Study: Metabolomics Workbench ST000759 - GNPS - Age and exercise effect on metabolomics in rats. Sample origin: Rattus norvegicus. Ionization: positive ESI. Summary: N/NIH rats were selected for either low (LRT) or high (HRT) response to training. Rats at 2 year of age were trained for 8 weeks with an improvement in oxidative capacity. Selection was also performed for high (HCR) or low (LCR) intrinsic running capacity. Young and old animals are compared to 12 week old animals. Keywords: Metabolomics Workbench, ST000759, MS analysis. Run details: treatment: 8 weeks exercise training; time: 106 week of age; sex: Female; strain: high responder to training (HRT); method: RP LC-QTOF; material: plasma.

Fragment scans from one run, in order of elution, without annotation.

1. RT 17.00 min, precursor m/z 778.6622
(116.1432,4)  (193.0164,3)  (209.0091,2)  (221.0473,15)  (237.0417,3)  (425.3227,2)  (461.2913,6)  (473.3283,28)  (489.3220,2)  (491.3381,3)  (551.5005,2)  (713.5690,3)  (725.6143,11)  (731.5880,2)  (743.6190,92)  (760.6511,3)  (761.6278,11)  (778.6553,100)

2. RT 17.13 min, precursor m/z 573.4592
(59.0630,18)  (88.1127,1)  (355.2787,1)  (356.2870,2)  (383.3208,1)  (384.3135,1)  (412.3391,1)  (412.3564,1)  (413.2640,2)  (415.2671,3)  (453.1854,6)  (513.1791,2)  (513.2289,4)  (513.2545,1)  (538.3293,1)  (538.4918,2)  (556.4186,5)  (573.4637,100)

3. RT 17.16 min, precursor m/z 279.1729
(54.9883,2)  (88.1130,12)  (98.9762,100)  (121.0283,1)  (149.0230,29)  (158.0121,2)  (158.9951,6)  (159.0322,82)  (173.0511,1)  (177.0428,2)  (201.0461,12)  (205.0851,3)  (219.0178,2)  (219.0547,23)  (219.0896,21)

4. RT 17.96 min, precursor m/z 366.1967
(84.0825,1)  (88.1132,43)  (127.0843,2)  (181.0673,2)  (201.0450,14)  (223.0809,2)  (223.1073,6)  (243.9938,1)  (246.1017,3)  (265.1299,3)  (279.0927,100)  (279.1862,1)  (282.1817,3)  (283.1753,4)  (306.1617,4)  (324.1927,4)  (331.9518,2)  (366.1976,39)

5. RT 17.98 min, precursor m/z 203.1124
(82.9990,99)  (98.9752,2)  (101.0089,73)  (101.9509,2)  (102.0913,1)  (102.1280,2)  (111.0050,4)  (119.0201,2)  (141.0779,1)  (142.9750,1)  (143.0183,13)  (143.0554,100)  (161.0655,6)  (161.0934,4)  (162.0090,1)  (168.1008,2)  (186.1095,4)  (203.1121,43)

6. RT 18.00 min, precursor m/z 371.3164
(59.0628,100)  (88.1133,62)  (100.1137,15)  (102.1284,18)  (111.0432,17)  (129.0535,51)  (147.0640,21)  (241.1760,20)  (250.9877,15)  (251.0252,16)  (259.1841,21)  (284.1565,37)  (292.8464,15)  (310.9709,23)  (311.0312,25)  (311.1219,18)  (336.2971,28)  (354.3323,17)

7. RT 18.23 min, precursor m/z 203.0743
(82.9991,97)  (101.0090,66)  (101.9465,4)  (111.0060,3)  (119.0160,3)  (125.0245,1)  (142.0348,2)  (142.9771,2)  (143.0179,14)  (143.0548,100)  (143.0999,1)  (161.0631,5)  (186.1123,4)  (203.0736,12)

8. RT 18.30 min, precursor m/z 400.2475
(74.0975,3)  (88.1130,100)  (181.9826,2)  (256.9655,17)  (257.9673,16)  (279.9328,3)  (279.9765,4)  (337.9837,2)  (338.0001,3)  (338.9651,17)  (339.9139,2)  (339.9692,41)  (340.0107,4)  (355.2129,2)  (382.3166,3)  (383.2095,3)  (383.2779,4)  (400.2490,60)

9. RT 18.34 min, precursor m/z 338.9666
(98.9759,28)  (102.1288,3)  (154.9330,3)  (158.9960,43)  (159.0333,14)  (174.9393,8)  (180.9778,6)  (214.9545,4)  (216.9863,5)  (218.9235,4)  (219.0165,18)  (219.0524,19)  (219.0904,5)  (256.9639,65)  (279.0388,4)  (279.0702,7)  (279.1118,4)  (338.9674,100)

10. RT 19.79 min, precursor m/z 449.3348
(59.0627,41)  (88.1132,7)  (136.9392,2)  (222.9480,5)  (238.9503,7)  (282.9408,8)  (283.0176,4)  (283.1369,3)  (285.0050,3)  (326.9330,5)  (328.9933,3)  (344.9482,4)  (366.1795,6)  (366.2263,9)  (388.9851,3)  (389.0306,12)  (405.0425,6)  (449.3365,100)
